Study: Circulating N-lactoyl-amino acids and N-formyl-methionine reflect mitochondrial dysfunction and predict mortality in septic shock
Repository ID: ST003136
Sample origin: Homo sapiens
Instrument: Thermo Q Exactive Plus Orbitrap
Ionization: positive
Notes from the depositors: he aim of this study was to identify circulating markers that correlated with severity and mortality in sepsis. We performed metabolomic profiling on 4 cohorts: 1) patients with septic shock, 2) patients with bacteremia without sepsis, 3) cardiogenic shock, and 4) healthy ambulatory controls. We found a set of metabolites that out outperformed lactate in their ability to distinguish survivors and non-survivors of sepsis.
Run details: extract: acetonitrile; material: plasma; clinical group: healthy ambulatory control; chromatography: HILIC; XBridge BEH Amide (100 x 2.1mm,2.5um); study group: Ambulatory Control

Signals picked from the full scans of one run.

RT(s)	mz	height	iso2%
94	758.569	2.1e8	-
94	786.600	4.8e7	15
94	84.395	6.2e6	-
94	732.553	4.9e6	-
94	772.584	3.6e6	29
94	87.398	2.6e6	-
94	744.553	2.5e6	-
94	730.538	1.7e6	-
94	744.589	1.6e6	-
94	87.510	1.1e6	-
94	114.091	9.4e5	-
95	84.507	2.7e6	-
95	746.568	1.2e6	22
95	746.604	1.1e6	9
96	734.568	2.4e6	10
96	344.243	1.1e6	-
96	758.626	9.4e5	-
97	703.574	1.9e7	11
97	381.367	1.4e7	-
97	701.559	1.2e7	-
97	403.361	1.2e7	-
97	426.357	5.2e6	-
97	729.590	4.3e6	27
97	400.342	4.3e6	-
97	675.543	3.8e6	-
97	114.091	2.8e6	-
97	811.666	2.5e6	-
97	424.342	1.9e6	-
97	689.559	1.8e6	-
97	428.374	1.4e6	-
97	785.650	1.2e6	-
97	398.326	1.1e6	-
97	813.681	9.9e5	-
97	757.621	9.3e5	-
97	673.527	8.6e5	-
99	480.344	4.0e6	-
99	570.356	2.6e6	-
99	370.295	2.3e6	-
99	299.139	1.4e6	-
99	550.386	1.1e6	-
100	524.371	7.6e7	5
100	568.339	1.2e7	-
100	583.254	1.3e6	-
101	544.339	3.1e7	-
101	546.355	7.9e6	-
101	184.073	3.3e6	-
102	496.340	3.6e8	5
102	520.340	1.8e8	-
102	522.355	8.2e7	-
102	510.355	6.7e6	5
102	991.671	4.6e6	17
102	542.323	4.0e6	-
102	526.292	3.3e6	-
102	508.376	2.0e6	-
102	104.107	1.0e6	-
102	508.340	1.0e6	-
102	344.279	9.9e5	-
103	494.324	6.8e6	-
103	482.324	4.6e6	4
103	518.323	4.5e6	-
103	502.292	4.1e6	-
103	480.308	2.9e6	-
103	482.360	2.6e6	4
103	554.392	1.6e6	-
103	342.264	1.0e6	-
104	478.292	4.4e6	-
106	454.292	2.0e6	5
107	468.308	3.1e6	4
109	100.076	6.3e6	-
109	403.360	2.4e6	3
112	381.367	3.9e6	3
112	181.072	1.1e6	-
116	123.055	2.1e6	-
122	185.128	5.6e6	1
122	170.117	1.3e6	-
132	522.355	2.2e7	-
132	524.371	1.9e7	5
132	544.339	9.3e6	-
132	153.066	4.1e6	1
132	568.339	2.8e6	-
138	523.358	6.2e6	-
138	510.355	1.8e6	-
139	496.340	9.8e7	4
139	520.339	4.9e7	-
139	542.322	2.3e6	-
139	554.392	2.1e6	-
139	578.392	1.1e6	-
140	991.671	1.2e6	18
143	518.322	4.9e6	-
143	494.324	2.7e6	-
143	502.292	1.3e6	-
144	482.324	1.7e6	5
144	468.308	1.6e6	4
144	482.360	1.0e6	-
144	534.295	9.2e5	8
145	480.309	1.0e6	-
147	478.292	2.4e6	-
147	316.248	1.8e6	2
147	314.232	1.4e6	3
147	454.292	9.8e5	5
153	96.044	9.1e5	-
171	291.236	9.4e6	2
172	288.217	1.4e6	-
185	159.028	2.3e6	-
189	137.046	1.7e7	1
190	247.144	2.6e7	1
190	286.201	4.4e6	1
190	113.035	4.4e6	-
190	188.070	3.6e6	-
190	250.104	2.5e6	-
191	136.048	2.2e6	44
192	114.025	9.9e5	-
194	114.071	4.8e6	-
194	114.060	1.9e6	-
195	114.070	6.2e6	32
195	114.061	2.8e6	-
195	114.072	1.8e6	108
195	114.106	1.3e6	-
195	114.058	1.3e6	-
196	227.125	8.8e7	-
196	115.063	9.3e6	-
196	228.122	1.9e6	-
196	100.076	1.6e6	-
197	114.066	8.1e8	-
197	115.069	3.7e7	-
199	166.072	1.5e6	-
201	114.069	7.5e6	-
206	260.185	1.4e6	-
206	247.092	8.7e5	-
208	116.107	9.9e5	-
213	181.053	1.9e6	5
215	158.118	1.3e6	-
215	150.112	1.0e6	-
217	338.050	2.7e6	-
217	340.047	2.2e6	-
217	336.053	1.4e6	-
217	709.072	1.3e6	-
218	713.066	3.0e6	78
218	711.069	2.5e6	-
218	464.191	2.1e6	2
218	717.060	1.3e6	42
218	446.053	1.3e6	-
218	444.056	1.1e6	-
221	265.118	1.6e7	1
221	130.050	2.1e6	-
221	342.044	8.8e5	-
222	304.212	1.5e6	2
222	240.102	9.4e5	-
226	130.061	2.1e6	3
228	255.226	3.1e7	1
229	100.021	9.4e5	-
232	246.170	2.9e6	-
232	95.085	1.5e6	-
234	172.133	2.2e8	-
234	154.123	1.9e7	-
234	137.096	1.8e6	-
234	119.086	1.2e6	-
234	91.054	1.1e6	-
234	155.106	8.7e5	-
236	194.115	4.1e6	-
237	224.128	1.2e6	-
243	118.123	1.3e6	-
244	205.097	8.5e7	-
244	188.070	6.7e7	-
244	227.079	1.2e7	-
244	243.053	6.5e6	6
244	249.061	4.0e6	-
244	159.092	3.6e6	-
244	146.060	2.2e6	-
244	409.186	1.4e6	-
244	132.081	1.1e6	-
244	130.065	9.0e5	-
245	175.071	1.7e6	-
245	144.081	1.1e6	-
246	166.086	1.9e8	-
246	120.081	9.4e7	1
246	118.065	2.4e6	6
246	131.049	1.7e6	-
246	107.049	1.0e6	-
248	121.084	8.0e6	-
248	103.054	6.8e6	-
248	149.060	1.8e6	-
249	235.173	3.4e7	1
249	209.092	7.5e6	-
249	231.074	2.4e6	-
249	192.065	1.9e6	-
249	166.092	1.1e6	57
250	232.154	6.2e6	1
250	86.096	3.7e6	-
250	210.050	1.6e6	-
251	112.051	1.7e6	-
253	86.096	6.6e7	-
255	132.102	1.8e8	-
255	133.105	1.2e7	-
255	87.100	3.8e6	-
255	176.066	1.5e6	-
259	267.059	3.7e6	1
259	114.066	9.5e5	-
261	202.118	9.8e5	-
262	242.100	1.6e6	-
262	220.118	1.3e6	-
264	84.081	2.1e6	-
266	132.102	1.2e8	-
266	133.105	8.1e6	1
266	87.100	3.9e6	-
266	408.084	2.3e6	33
266	176.066	1.5e6	-
266	221.092	9.3e5	-
267	86.096	6.5e7	-
267	130.086	4.2e7	1
267	84.081	7.1e6	1
267	131.090	2.6e6	18
268	148.097	5.3e6	-
270	139.050	3.8e6	-
270	86.060	1.9e6	-
270	104.107	1.8e6	-
270	146.081	8.6e5	-
272	244.079	2.5e6	-
273	150.058	3.6e7	5
273	221.157	2.9e7	1
273	218.139	2.3e7	1
273	133.032	1.1e7	4
273	104.053	4.1e6	5
273	158.117	3.1e6	-
273	162.014	2.1e6	-
277	104.107	5.8e7	-
278	119.090	2.5e7	-
278	257.147	1.5e7	1
278	283.163	5.1e6	-
278	156.042	1.8e6	9
279	118.086	4.6e8	-
279	235.165	3.1e7	1
279	261.181	2.9e7	1
279	140.068	1.3e7	-
279	287.196	9.5e6	2
279	221.186	6.1e6	-
279	247.201	4.7e6	-
279	166.084	2.6e6	-
280	144.102	1.7e8	-
280	145.105	1.3e7	-
280	119.083	1.5e6	-
281	130.086	1.3e7	-
281	118.092	1.3e6	-
283	176.139	5.2e6	-
283	202.155	3.6e6	-
283	433.031	9.0e5	-
286	104.107	1.9e8	-
286	105.110	1.0e7	-
286	411.049	3.9e6	2
286	91.054	1.0e6	-
287	182.081	5.2e7	-
287	165.055	1.1e7	1
287	136.076	9.9e6	-
287	123.044	3.5e6	-
287	119.049	1.8e6	-
287	72.081	1.1e6	-
287	286.128	1.0e6	-
290	138.055	1.9e7	-
290	203.052	6.0e6	-
290	180.049	4.3e6	1
290	391.101	9.2e5	-
291	119.016	4.0e6	5
291	73.084	1.8e6	-
292	72.081	4.5e7	-
292	148.097	3.6e6	-
292	158.067	1.9e6	-
292	218.150	1.9e6	-
292	118.083	1.3e6	-
293	160.097	3.0e7	1
294	72.081	3.9e7	-
294	126.022	3.6e7	5
294	243.101	1.5e6	5
294	523.047	1.1e6	19
296	148.004	2.8e6	5
296	398.033	1.1e6	13
296	251.036	8.9e5	-
297	104.071	1.4e7	-
297	171.076	1.2e6	-
297	316.136	9.4e5	-
298	169.986	2.1e6	5
299	204.123	2.7e8	1
299	207.142	6.8e7	1
299	70.065	3.5e6	-
299	85.028	3.1e6	-
299	407.238	1.3e6	-
299	146.081	1.2e6	-
300	229.155	1.4e7	-
300	160.034	2.1e6	-
300	188.176	1.2e6	-
301	226.105	4.2e6	-
301	138.053	3.3e6	-
301	140.068	2.9e6	-
301	167.031	9.1e5	-
303	130.086	4.0e6	-
303	137.071	1.9e6	-
303	219.026	9.0e5	-
304	116.071	5.7e8	-
304	203.053	6.7e7	1
304	117.074	3.3e7	-
304	70.065	1.4e7	-
304	186.112	4.5e6	-
304	205.068	3.9e6	-
304	104.107	3.7e6	-
304	208.069	3.2e6	-
304	250.099	2.6e6	-
304	173.092	1.8e6	-
304	241.154	1.3e6	-
304	389.136	1.1e6	-
305	209.073	5.0e7	1
305	244.079	3.0e6	-
305	397.122	1.1e6	9
306	116.067	1.9e6	-
307	141.066	3.9e6	-
307	240.095	1.8e6	-
307	198.087	1.5e6	-
308	70.065	5.7e6	-
308	248.149	2.6e6	-
308	147.047	9.5e5	-
310	104.071	5.1e6	-
310	157.061	3.4e6	-
310	198.097	3.3e6	-
310	282.120	3.2e6	-
310	182.081	3.1e6	-
310	204.118	2.7e6	-
310	188.128	1.7e6	-
311	312.111	2.3e6	4
311	180.087	1.9e6	-
311	247.092	1.8e6	-
311	318.131	1.7e6	-
311	186.107	1.5e6	-
313	286.119	1.9e6	-
313	105.074	1.6e6	-
314	230.096	6.4e6	4
314	252.078	4.9e6	-
314	106.086	2.3e6	-
315	162.112	9.5e6	-
315	128.071	3.5e6	-
315	246.091	3.2e6	-
315	457.168	2.5e6	-
315	343.063	1.4e6	-
315	344.134	1.2e6	-
315	127.050	1.1e6	-
315	245.083	1.0e6	-
315	350.154	8.6e5	-
317	280.139	7.2e6	-
317	269.124	6.4e6	-
317	286.159	5.6e6	-
317	302.121	3.6e6	-
317	134.081	3.1e6	-
317	308.141	2.7e6	-
317	148.097	1.2e6	-
317	396.108	1.0e6	-
317	120.066	9.8e5	3
318	169.036	4.3e6	-
319	90.055	2.3e6	-
319	122.081	2.0e6	-
320	277.089	2.4e6	-
320	119.073	1.9e6	-
320	117.066	1.7e6	-
320	148.043	1.5e6	-
320	143.082	1.2e6	-
320	212.999	1.0e6	-
322	293.063	1.0e6	-
324	129.066	1.4e6	-
325	156.042	2.1e6	7
325	119.925	9.4e5	-
326	136.934	1.2e6	-
328	218.943	1.6e6	16
328	330.818	1.2e6	-
329	332.894	7.7e7	28
329	430.871	1.3e7	35
329	528.848	1.1e7	42
329	290.883	1.0e7	29
329	626.825	7.1e6	48
329	372.829	5.5e6	38
329	470.806	2.7e6	42
329	336.890	2.4e6	6
329	316.920	1.8e6	20
329	274.852	1.8e6	-
329	666.760	1.7e6	53
329	724.801	1.6e6	62
329	568.783	1.4e6	47
329	764.737	1.1e6	59
329	334.873	1.1e6	-
329	486.837	1.0e6	42
329	530.827	9.6e5	40
329	628.803	9.5e5	51
330	136.940	2.3e8	15
330	234.917	9.7e7	22
330	176.875	6.6e7	23
330	94.930	2.8e7	-
330	96.928	4.3e6	-
330	192.907	2.8e6	21
330	119.925	2.2e6	-
330	238.913	1.5e6	-
330	140.936	1.4e6	-
330	122.925	1.1e6	-
330	180.871	1.0e6	-
331	165.967	2.0e7	14
331	364.931	1.1e7	29
